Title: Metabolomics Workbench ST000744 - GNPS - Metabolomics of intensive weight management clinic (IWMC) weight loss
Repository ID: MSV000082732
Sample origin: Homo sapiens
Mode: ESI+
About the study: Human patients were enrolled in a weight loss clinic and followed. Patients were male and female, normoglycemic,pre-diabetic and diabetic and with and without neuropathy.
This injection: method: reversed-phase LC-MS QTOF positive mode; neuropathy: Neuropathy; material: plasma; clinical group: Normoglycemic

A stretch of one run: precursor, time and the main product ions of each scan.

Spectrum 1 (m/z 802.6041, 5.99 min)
(146.9808,39)
(184.0715,151)
(219.1731,147)
(220.1756,56)
(597.4795,67)
(619.4696,967)
(743.4613,999)
(744.5536,665)

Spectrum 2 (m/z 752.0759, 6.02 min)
(86.0946,20)
(146.9806,33)
(184.0730,33)
(568.5070,803)
(569.5082,646)
(692.5005,999)
(693.5029,984)
(749.1984,26)

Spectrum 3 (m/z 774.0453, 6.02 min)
(184.0722,782)
(682.4484,436)
(774.0519,999)

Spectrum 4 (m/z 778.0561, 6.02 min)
(184.0714,861)
(568.5179,171)
(573.4893,135)
(594.5218,150)
(595.4668,299)
(636.5170,103)
(668.5105,238)
(719.4611,801)
(719.4920,243)
(727.5477,124)
(727.5829,999)
(728.6190,138)
(732.5536,656)
(732.5858,150)
(733.5381,222)
(751.5519,154)
(751.5865,294)
(769.4927,255)

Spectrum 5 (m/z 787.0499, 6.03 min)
(104.1021,15)
(184.0748,197)
(185.1714,10)
(187.0739,20)
(386.1809,21)
(472.2632,16)
(528.5181,8)
(550.3403,76)
(623.5277,9)
(708.4764,38)
(727.4574,19)
(727.5878,121)
(729.5787,192)
(729.6121,128)
(744.5272,39)
(784.5157,30)
(787.0575,999)

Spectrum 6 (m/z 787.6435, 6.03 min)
(184.0736,236)
(478.3392,41)
(528.5246,46)
(550.3394,21)
(646.4908,28)
(668.4855,40)
(727.3204,20)
(727.5623,51)
(727.5834,43)
(728.4651,38)
(729.5950,999)

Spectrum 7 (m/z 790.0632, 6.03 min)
(184.0735,204)
(369.3539,27)
(649.5369,31)
(692.4883,25)
(732.5545,999)
(751.5753,130)
(790.0591,87)

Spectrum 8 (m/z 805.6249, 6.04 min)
(184.0730,271)
(600.5153,6)
(622.4957,32)
(732.5756,6)
(746.4830,43)
(769.4785,8)
(782.5695,22)
(787.6060,9)
(803.9975,6)
(804.0285,7)
(805.6188,999)

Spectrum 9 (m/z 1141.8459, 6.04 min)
(751.6013,61)
(806.5439,42)
(1141.8451,999)

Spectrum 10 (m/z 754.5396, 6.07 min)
(146.9831,12)
(184.0742,16)
(549.4941,26)
(565.5222,113)
(571.4701,81)
(695.4645,109)
(737.5394,8)
(754.5415,999)

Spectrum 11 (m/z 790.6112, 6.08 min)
(184.0725,267)
(605.5415,28)
(649.5101,23)
(732.5527,999)

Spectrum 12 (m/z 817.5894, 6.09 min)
(184.0725,171)
(550.3265,24)
(645.4878,105)
(769.4807,139)
(806.5720,999)
(807.5735,151)
(808.5756,41)
(809.5870,36)
(810.5886,22)
(817.5878,643)

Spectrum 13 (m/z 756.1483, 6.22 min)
(86.0954,30)
(184.0737,999)
(185.0685,37)
(185.0795,31)
(754.1415,51)

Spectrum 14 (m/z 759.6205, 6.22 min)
(86.0975,49)
(124.9998,110)
(166.0628,22)
(184.0726,999)
(184.8565,63)
(184.9621,65)
(185.0749,420)
(496.3362,37)
(497.3435,59)
(503.3316,25)
(576.5040,31)
(757.1550,234)

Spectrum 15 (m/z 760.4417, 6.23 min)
(86.0975,27)
(124.9996,69)
(184.0726,999)
(185.0756,562)
(186.0774,322)
(497.3445,24)
(498.3473,21)
(758.1548,117)

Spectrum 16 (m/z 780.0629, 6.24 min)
(146.9811,74)
(184.0729,303)
(575.5031,202)
(597.4841,717)
(721.4750,999)
(758.5699,262)
(759.5755,364)
(760.5812,162)
(778.0615,47)

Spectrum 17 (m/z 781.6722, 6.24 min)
(146.9807,94)
(184.0727,895)
(576.5052,193)
(597.4826,135)
(598.4905,643)
(721.4774,132)
(722.4824,999)
(758.5755,223)

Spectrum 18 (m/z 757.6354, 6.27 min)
(125.0001,25)
(184.0728,999)
(185.0765,22)
(496.3356,23)

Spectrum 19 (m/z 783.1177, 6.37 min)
(124.9986,27)
(184.0730,999)
(185.0763,108)
(781.5555,22)

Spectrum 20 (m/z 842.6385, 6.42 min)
(184.0726,107)
(784.5878,999)
(842.6386,217)

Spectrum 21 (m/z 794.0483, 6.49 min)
(124.9990,36)
(184.0729,999)
(185.0751,160)
(186.0769,23)
(611.5089,30)
(735.4955,36)
(735.5735,45)
(784.5898,35)
(785.5836,38)

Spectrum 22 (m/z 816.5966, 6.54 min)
(184.0729,144)
(631.5683,14)
(756.5485,11)
(757.5091,10)
(758.5704,138)
(816.5951,999)

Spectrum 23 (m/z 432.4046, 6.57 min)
(69.0713,22)
(83.0844,22)
(97.1015,25)
(137.0956,47)
(165.0900,999)
(166.0935,456)
(397.3830,28)

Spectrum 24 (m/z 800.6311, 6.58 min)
(184.0727,169)
(742.5767,999)

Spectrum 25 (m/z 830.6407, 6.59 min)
(184.0726,124)
(647.5022,91)
(771.4905,110)
(772.5865,999)

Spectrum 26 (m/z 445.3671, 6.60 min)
(71.0875,127)
(139.0747,260)
(149.1338,153)
(163.1425,160)
(177.0825,133)
(181.0896,101)
(193.0854,174)
(217.1192,148)
(289.3022,213)
(307.2893,176)
(385.3501,271)
(389.3077,148)
(399.3689,200)
(403.3582,478)
(417.3743,999)
(427.3470,233)
(427.3713,155)
(428.3851,411)

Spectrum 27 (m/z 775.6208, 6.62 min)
(184.0720,101)
(292.2999,29)
(293.3044,29)
(385.2740,762)
(386.2769,999)
(390.2758,454)
(391.2807,366)
(465.3199,26)
(508.2835,48)
(509.2868,56)
(633.5276,34)
(634.5279,484)
(757.5349,53)
(760.5799,55)
(768.5775,38)
(768.6068,43)

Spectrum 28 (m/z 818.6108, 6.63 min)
(184.0725,200)
(760.5862,635)
(818.6096,999)

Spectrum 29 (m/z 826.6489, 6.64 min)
(184.0717,119)
(766.6075,20)
(768.5892,999)
(808.6537,20)
(826.6432,426)

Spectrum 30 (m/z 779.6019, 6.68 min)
(184.0707,70)
(478.3307,392)
(504.3454,492)
(577.5197,145)
(596.5409,477)
(610.5339,62)
(636.5520,46)
(638.5468,156)
(651.4349,152)
(666.2932,49)
(720.5342,999)
(739.4683,98)
(760.5979,91)
(761.5891,57)

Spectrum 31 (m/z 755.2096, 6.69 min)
(146.9809,30)
(184.0731,61)
(327.2883,56)
(328.2883,46)
(550.5457,66)
(572.5402,385)
(586.5256,70)
(612.5687,32)
(613.5221,83)
(614.5221,999)
(696.5320,914)
(738.5565,44)

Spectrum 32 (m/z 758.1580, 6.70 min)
(124.9994,24)
(184.0730,999)
(185.0763,84)
(740.6163,22)

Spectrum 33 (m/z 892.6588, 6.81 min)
(184.0734,81)
(526.3130,22)
(526.3389,27)
(832.5637,60)
(834.6099,999)
(892.6575,267)

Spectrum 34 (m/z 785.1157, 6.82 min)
(125.0024,35)
(184.0728,999)
(185.0759,165)
(186.0768,30)
(761.5981,27)
(782.5667,27)

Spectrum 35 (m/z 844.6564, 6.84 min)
(184.0724,109)
(786.6030,999)
(844.6488,299)

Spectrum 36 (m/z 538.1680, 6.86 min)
(147.0672,34)
(236.2376,157)
(252.2690,37)
(254.2458,27)
(264.2681,436)
(281.0531,138)
(282.0547,57)
(282.2840,43)
(283.0515,177)
(328.9630,50)
(341.0255,24)
(417.0366,98)
(490.5009,21)
(502.4931,88)
(505.1076,140)
(520.5083,999)
(521.1356,114)
(538.1661,513)

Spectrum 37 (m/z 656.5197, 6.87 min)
(131.0845,18)
(163.1470,28)
(201.1652,29)
(267.2143,42)
(281.0197,20)
(285.2246,78)
(287.2408,19)
(309.0516,37)
(311.2582,86)
(335.2598,49)
(337.2747,575)
(359.2608,106)
(361.2864,18)
(385.2792,30)
(591.3777,47)
(621.4930,185)
(639.5012,294)
(656.5266,999)

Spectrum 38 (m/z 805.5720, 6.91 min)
(184.0726,78)
(185.0761,21)
(186.0786,6)
(502.3298,59)
(506.3625,54)
(603.5403,23)
(622.5382,10)
(663.4353,25)
(664.2762,7)
(665.4515,6)
(718.5818,24)
(746.5240,42)
(747.6461,6)
(765.4702,5)
(786.5987,18)
(787.6027,11)
(803.0099,10)
(805.5737,999)

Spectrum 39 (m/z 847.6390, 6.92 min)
(184.0728,117)
(185.0757,21)
(186.0785,5)
(760.5851,11)
(788.6093,51)
(789.6139,254)
(847.6439,999)

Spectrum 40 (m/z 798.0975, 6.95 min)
(124.9982,29)
(184.0724,999)
(185.0744,83)
(780.6689,24)
(786.5972,100)
(787.6078,87)
(798.1071,32)

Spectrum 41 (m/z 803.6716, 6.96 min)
(184.0723,412)
(185.0759,35)
(413.2692,60)
(743.5711,24)
(743.5966,29)
(744.5811,65)
(745.5953,999)

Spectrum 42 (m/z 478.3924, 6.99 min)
(88.1123,999)
(443.2615,61)
(450.1995,62)
(478.3890,955)

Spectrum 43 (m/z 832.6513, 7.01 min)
(184.0733,135)
(627.5401,27)
(649.5146,453)
(745.6000,24)
(773.5076,500)
(774.6032,999)

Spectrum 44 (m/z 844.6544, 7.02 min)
(184.0726,164)
(786.6036,999)

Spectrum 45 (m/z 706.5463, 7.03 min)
(133.1049,10)
(161.1311,8)
(184.0715,48)
(203.1802,13)
(255.2288,7)
(269.2268,12)
(269.2366,14)
(287.2415,9)
(293.2333,9)
(311.2359,15)
(359.2692,12)
(361.2718,130)
(385.2787,123)
(565.5238,315)
(661.4412,8)
(671.5170,26)
(689.5248,68)
(706.5466,999)

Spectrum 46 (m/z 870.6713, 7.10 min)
(184.0722,100)
(812.6194,999)
(870.6599,383)

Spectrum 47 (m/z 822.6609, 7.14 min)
(184.0724,999)
(185.0745,66)
(763.6066,100)
(764.6078,677)
(820.0118,40)

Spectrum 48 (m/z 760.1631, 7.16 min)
(124.9992,30)
(184.0731,999)
(185.0760,122)
(742.6315,44)

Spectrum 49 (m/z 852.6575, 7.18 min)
(184.0718,127)
(574.5170,100)
(763.5964,23)
(765.6235,22)
(784.5936,36)
(794.6063,999)
(852.6522,976)

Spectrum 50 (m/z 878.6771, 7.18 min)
(184.0725,113)
(763.5990,42)
(763.6207,25)
(820.6165,999)
(878.6780,199)

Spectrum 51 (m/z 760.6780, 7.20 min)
(124.9992,38)
(184.0726,999)
(185.0755,236)
(742.6323,80)
(758.2160,41)

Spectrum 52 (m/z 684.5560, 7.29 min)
(171.1128,18)
(185.1293,23)
(187.1516,24)
(189.1635,16)
(201.1599,31)
(213.1644,16)
(295.2363,25)
(313.2537,58)
(337.2749,316)
(339.2932,32)
(341.0156,17)
(387.2901,244)
(624.3160,21)
(625.3237,46)
(643.2961,23)
(649.5270,177)
(667.5347,509)
(684.5574,999)

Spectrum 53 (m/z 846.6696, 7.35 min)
(184.0731,149)
(788.6199,999)

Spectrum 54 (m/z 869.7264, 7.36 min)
(184.0727,157)
(811.5957,75)
(811.6682,999)
(869.7173,178)

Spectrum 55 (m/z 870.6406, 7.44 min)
(184.0722,26)
(665.5818,8)
(687.5724,47)
(811.5632,180)
(811.6720,10)
(812.6424,290)
(870.6383,999)

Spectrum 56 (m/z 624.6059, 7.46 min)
(59.0624,127)
(88.1120,19)
(245.2295,24)
(326.2891,9)
(576.5877,12)
(589.5624,37)
(589.5973,56)
(606.6160,113)
(624.6064,999)

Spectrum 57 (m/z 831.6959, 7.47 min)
(184.0724,201)
(773.6522,173)
(813.6795,10)
(831.6906,999)

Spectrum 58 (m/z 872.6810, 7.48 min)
(184.0727,192)
(813.5649,26)
(814.6378,999)

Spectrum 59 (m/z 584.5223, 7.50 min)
(237.2185,25)
(257.2411,26)
(285.2342,20)
(285.2485,40)
(311.2523,168)
(311.2734,21)
(313.2719,378)
(313.2990,28)
(339.2844,33)
(339.2996,55)
(507.3539,99)
(549.4916,999)
(567.4630,28)
(567.4930,119)

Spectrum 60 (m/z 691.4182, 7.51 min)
(301.1427,292)
(413.2683,999)
(495.2755,26)
(691.4210,328)
